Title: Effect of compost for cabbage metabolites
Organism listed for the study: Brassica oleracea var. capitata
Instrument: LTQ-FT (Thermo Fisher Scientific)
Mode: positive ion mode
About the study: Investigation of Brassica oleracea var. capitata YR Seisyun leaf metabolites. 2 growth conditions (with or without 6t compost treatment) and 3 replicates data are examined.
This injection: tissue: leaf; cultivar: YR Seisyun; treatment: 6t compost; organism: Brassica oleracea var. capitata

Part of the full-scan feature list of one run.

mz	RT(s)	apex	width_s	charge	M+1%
311.995	259	1.5e5	16	1	19
376.038	259	1.1e5	18	1	14
810.436	259	4.9e4	16	2	78
311.001	260	8.4e4	9	1	7
267.951	260	5.8e4	9	-	-
810.416	263	6.8e5	16	2	81
308.001	263	6.1e5	16	1	14
810.399	263	1.2e5	11	-	-
810.374	263	1.0e5	16	2	83
540.612	263	6.6e4	9	3	64
236.184	263	5.4e4	31	-	-
818.916	263	5.3e4	16	1	20
309.004	268	8.0e4	7	-	-
311.001	268	7.2e4	7	-	-
265.954	268	6.1e4	16	-	-
818.415	268	5.6e4	16	1	44
235.180	280	1.8e5	11	-	-
378.035	289	7.4e4	18	1	13
309.004	289	6.1e4	8	1	4
376.038	299	6.4e4	13	-	-
309.004	299	5.5e4	11	-	-
378.035	299	5.3e4	9	-	-
311.001	299	5.0e4	8	-	-
308.001	310	5.2e5	11	-	-
311.995	310	1.3e5	11	-	-
376.038	310	9.1e4	7	-	-
378.035	310	8.2e4	13	-	-
265.954	310	7.1e4	16	-	-
307.998	316	6.4e4	9	1	12
810.417	320	8.5e5	7	2	84
308.001	320	7.4e5	11	1	1
610.284	320	5.2e5	9	-	-
235.180	320	3.1e5	13	1	20
376.038	320	1.3e5	7	-	-
810.375	320	1.1e5	16	2	84
309.004	320	1.0e5	14	1	5
818.415	320	7.7e4	7	2	71
540.613	320	6.9e4	7	3	74
304.641	320	6.6e4	9	2	22
1103.706	320	6.2e4	18	1	23
609.238	320	5.9e4	7	1	23
235.180	338	2.0e5	24	-	-
311.995	338	1.0e5	11	1	16
376.038	338	7.0e4	26	-	-
378.035	338	6.3e4	16	1	13
311.001	338	5.4e4	17	-	-
810.417	360	6.1e5	8	2	87
308.001	360	5.0e5	8	1	14
810.400	360	9.3e4	11	2	69
810.375	360	7.9e4	8	2	81
311.001	360	6.1e4	11	-	-
818.415	360	5.6e4	8	2	75
236.184	360	5.0e4	8	-	-
308.002	362	1.7e5	7	-	-
235.182	368	7.5e5	9	1	3
378.040	368	7.4e5	12	-	-
376.044	368	4.8e5	13	-	-
162.556	371	1.6e5	6	2	11
519.177	371	1.4e5	6	-	-
177.062	371	1.1e5	7	-	-
162.555	371	6.8e4	6	2	26
543.132	373	5.9e4	7	-	-
325.121	376	8.4e4	12	-	-
384.150	376	5.8e4	9	-	-
380.032	377	5.0e4	13	-	-
381.079	383	4.1e5	19	1	16
723.195	383	2.5e5	18	-	-
494.153	383	1.8e5	20	-	-
378.035	383	1.6e5	18	-	-
446.186	383	6.4e4	6	-	-
381.070	383	5.8e4	23	1	19
783.216	383	5.4e4	17	-	-
360.150	385	4.9e5	23	1	16
276.119	385	4.2e5	6	1	14
618.235	385	3.2e5	6	1	22
1044.382	385	1.2e5	12	1	41
489.192	385	1.1e5	22	1	20
276.117	385	9.5e4	9	-	-
360.146	385	8.2e4	20	-	-
1065.311	385	6.9e4	14	1	47
360.141	385	6.8e4	22	-	-
432.171	385	6.2e4	18	-	-
276.114	385	5.8e4	9	-	-
458.186	386	3.5e5	7	1	24
702.266	386	3.0e5	16	1	24
522.202	386	1.0e5	9	-	-
490.170	386	7.4e4	11	-	-
343.123	386	6.5e4	11	-	-
1386.496	386	6.5e4	9	-	-
487.165	386	6.3e4	9	-	-
543.132	386	5.1e4	9	-	-
458.181	386	5.0e4	7	-	-
490.176	388	5.2e5	11	1	13
685.239	388	1.3e5	9	-	-
832.292	388	8.3e4	9	-	-
490.161	388	7.7e4	11	-	-
503.207	388	6.1e4	7	1	49
724.198	390	5.3e4	21	-	-
504.192	392	7.2e5	9	1	23
264.071	392	3.0e5	12	1	13
